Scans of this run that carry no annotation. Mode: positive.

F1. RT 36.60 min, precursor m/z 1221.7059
226.068 3
388.121 9
694.521 4
730.232 3
856.575 100
1018.627 26
1221.708 75

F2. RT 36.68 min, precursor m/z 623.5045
159.113 5
241.210 8
243.305 4
265.258 6
267.146 12
269.240 14
272.310 6
301.005 7
335.328 6
336.225 9
337.313 55
339.407 100
434.257 8
435.321 12
499.418 6
505.957 5
510.326 15
511.282 10
541.343 6
566.351 5
567.324 50
605.378 5

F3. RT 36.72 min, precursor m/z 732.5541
184.011 36
306.249 3
357.073 5
366.235 7
390.198 4
448.076 5
543.452 5
549.224 10
612.269 5
628.668 4
648.228 8
670.294 4
672.688 14
673.455 100
676.576 5
687.809 5
695.906 6
704.186 4
710.221 3
713.847 9
714.781 3
715.526 11

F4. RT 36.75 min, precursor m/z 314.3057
123.163 5
129.024 2
130.042 2
183.237 4
187.197 3
199.171 3
205.023 4
206.187 2
224.183 2
227.131 4
228.991 4
240.220 7
242.173 4
250.242 2
254.099 6
255.242 4
256.136 4
268.258 4
269.039 3
296.244 25
297.348 49
314.310 100

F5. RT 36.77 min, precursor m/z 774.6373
183.984 100
490.546 2
502.581 2
520.522 11
522.371 3
676.495 2
714.462 3
715.560 12
731.685 2
756.706 23
757.847 2

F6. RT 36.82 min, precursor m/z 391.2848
113.119 29
148.969 83
166.990 19
251.114 2
261.066 30
279.120 100
373.322 3

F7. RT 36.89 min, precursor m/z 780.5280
184.053 22
207.964 3
457.224 2
534.618 3
562.332 5
590.365 3
597.563 19
639.637 2
680.696 2
682.593 3
693.406 5
698.556 3
720.415 7
721.551 100
724.493 3
737.469 5
739.675 2
752.672 4
762.461 24
763.588 4
771.539 4

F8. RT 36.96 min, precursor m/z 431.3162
98.984 100
208.953 32
210.950 15
318.922 2
320.919 4
375.208 2
413.078 2

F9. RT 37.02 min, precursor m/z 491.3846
179.077 8
224.169 7
225.024 7
237.202 12
252.297 19
253.952 7
378.936 7
403.114 13
424.212 7
429.289 10
431.147 36
434.872 6
445.154 9
447.144 12
450.248 12
453.092 7
455.312 12
459.405 10
473.499 100
474.396 32
482.553 14
489.276 12

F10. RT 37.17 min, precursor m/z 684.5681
154.916 6
210.957 3
264.219 39
265.213 57
266.190 18
303.320 4
347.239 8
365.220 6
401.279 5
419.385 3
421.212 3
457.318 2
475.337 4
502.521 23
503.543 41
504.527 100
505.563 5
506.594 15
520.623 7
521.558 17
522.522 31
549.454 12

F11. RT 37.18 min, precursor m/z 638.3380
106.875 3
140.886 3
192.951 3
221.259 2
313.214 3
393.087 10
394.089 9
409.702 2
429.157 3
433.529 2
525.180 10
526.184 34
581.239 16
582.246 100
618.321 3

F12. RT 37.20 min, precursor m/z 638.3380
526.301 2
578.356 2
581.311 9
582.252 100
592.358 2
595.270 4
627.278 2

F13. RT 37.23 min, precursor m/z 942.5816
365.013 19
603.869 20
682.285 31
701.434 25
760.605 31
775.900 19
808.627 27
820.180 33
824.537 100
840.538 37
841.568 32
849.324 20
853.459 30
855.649 58
857.580 59
862.857 32
882.686 20
883.495 22
906.503 32
919.220 32
924.575 98
926.025 42

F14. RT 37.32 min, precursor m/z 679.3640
184.073 100
185.076 23
186.077 17
209.186 2
215.075 2
314.118 2
331.034 3
388.124 3
437.012 2
512.167 2
577.770 3
650.281 2

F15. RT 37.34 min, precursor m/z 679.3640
143.906 8
184.028 98
256.141 15
341.270 20
395.376 30
435.848 14
455.345 22
512.141 17
524.997 14
547.451 31
560.375 6
597.395 11
603.516 11
607.518 26
618.905 33
620.604 22
623.634 11
624.258 22
648.652 10
661.384 100
670.902 71
675.105 15

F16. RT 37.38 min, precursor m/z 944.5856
526.177 6
588.268 15
623.958 6
684.561 6
700.859 9
722.786 13
761.614 10
802.567 6
824.645 100
825.444 17
826.818 6
864.683 32
881.520 8
884.503 22
885.692 9
886.634 6
900.541 11
912.570 12
917.376 7
926.476 26
927.316 8
935.336 9

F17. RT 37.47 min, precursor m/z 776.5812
184.003 100
442.322 3
492.342 3
494.167 3
504.511 3
512.425 4
674.793 3
705.590 2
713.002 3
717.372 5
747.218 3
758.702 30
759.585 3

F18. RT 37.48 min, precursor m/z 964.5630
227.039 11
245.050 100
257.051 27
263.061 28
271.065 17
287.061 32
305.072 41
347.082 91
364.269 40
365.094 12
382.280 25
418.280 12
427.039 59
466.300 31
526.322 82
620.509 21
658.454 20
704.528 23
722.546 14
820.514 14
866.598 20
884.595 17

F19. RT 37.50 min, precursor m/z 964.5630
364.202 2
427.006 11
526.380 4
722.604 9
802.549 5
820.599 10
824.701 2
866.623 12
884.609 100
885.625 5
946.621 4
964.575 7

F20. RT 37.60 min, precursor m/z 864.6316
264.223 7
463.295 34
509.237 100
520.550 10
521.678 6
527.436 10
540.700 26
646.333 7
679.691 19
763.616 13
766.577 22
777.731 17
782.569 9
804.632 17
805.627 46
806.742 10
820.642 7
821.471 7
828.559 8
834.698 7
846.573 67
847.623 34

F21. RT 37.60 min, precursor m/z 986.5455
142.939 2
286.981 3
449.033 3
467.044 2
560.500 1
582.482 1
696.513 2
704.544 4
705.549 1
722.553 45
723.557 10
726.523 2
776.562 1
866.597 26
867.599 8
906.590 1
986.545 100

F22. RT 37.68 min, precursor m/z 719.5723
184.017 95
219.100 13
243.130 34
437.921 33
463.291 17
478.279 53
484.404 25
506.742 65
525.204 15
560.607 68
595.470 15
596.328 66
630.765 59
636.820 12
639.912 23
660.446 79
661.459 26
676.430 36
689.680 57
701.654 100
703.874 21
705.147 29

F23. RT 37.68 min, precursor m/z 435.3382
98.984 100
149.023 2
208.953 9
210.950 26
212.947 10
320.916 2
322.915 4

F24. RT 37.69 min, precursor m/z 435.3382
127.095 7
128.114 6
141.117 8
142.185 5
208.993 4
210.950 8
275.181 4
276.127 9
277.137 10
290.224 6
291.231 8
294.163 7
295.228 7
308.216 3
309.236 4
320.964 32
321.992 4
322.879 100
323.906 10
324.869 33
375.206 4
417.332 13

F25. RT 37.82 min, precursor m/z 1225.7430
680.821 56
728.028 53
820.564 72
851.927 47
867.700 39
881.520 55
951.524 44
956.078 53
966.571 39
992.514 45
1027.813 51
1029.799 71
1085.640 94
1120.897 66
1127.684 60
1166.169 68
1168.783 60
1189.368 100
1191.991 55
1197.940 83
1207.237 89
1208.203 64

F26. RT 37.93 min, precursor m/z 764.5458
183.963 28
185.078 5
267.242 5
339.372 7
341.386 3
409.149 4
435.298 4
437.288 6
457.241 4
524.464 3
579.553 12
605.584 3
623.539 100
666.452 14
691.353 3
703.644 3
704.847 3
705.543 9
721.537 3
746.518 42
747.511 8
755.251 3

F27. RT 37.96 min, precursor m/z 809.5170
101.020 3
109.100 3
116.109 3
146.056 3
146.982 9
167.062 3
184.073 100
185.077 11
306.029 3
329.397 3
341.687 3
506.060 3
527.858 4
591.319 5
626.519 11

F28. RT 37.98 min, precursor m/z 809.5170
372.179 4
389.222 4
453.227 8
471.357 5
479.570 5
481.267 15
590.447 5
591.433 19
599.467 4
626.560 18
681.927 5
711.542 6
724.560 11
735.591 9
749.638 9
750.625 56
761.582 4
766.183 6
767.809 4
791.554 37
800.127 7
809.510 100

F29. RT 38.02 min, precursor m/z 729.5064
118.039 6
122.150 7
123.143 7
146.981 14
155.010 40
184.073 100
185.075 10
295.962 6
311.256 26
339.287 36
340.292 11
511.265 70
512.268 22
546.451 9
602.836 8
663.116 8
687.393 14
688.381 10
714.411 13

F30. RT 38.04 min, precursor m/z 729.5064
339.412 18
490.766 12
511.312 44
531.380 12
567.341 16
575.448 21
587.044 13
587.726 31
604.211 14
607.785 18
631.578 17
638.979 23
669.618 34
670.785 36
671.510 42
672.320 13
684.394 13
687.477 34
688.548 24
693.352 17
711.587 100
712.585 17

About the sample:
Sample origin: Homo sapiens
Mass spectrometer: LTQ Orbitrap Velos
Preparation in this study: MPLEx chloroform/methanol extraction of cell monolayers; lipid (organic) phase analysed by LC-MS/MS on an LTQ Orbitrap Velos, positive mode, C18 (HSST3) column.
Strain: Calu-3
Treatment: mock infection
Method: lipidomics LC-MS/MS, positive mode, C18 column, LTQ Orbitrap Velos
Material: cultured lung cells, lipid extract
Extract: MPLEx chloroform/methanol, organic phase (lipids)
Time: 36 h
Project: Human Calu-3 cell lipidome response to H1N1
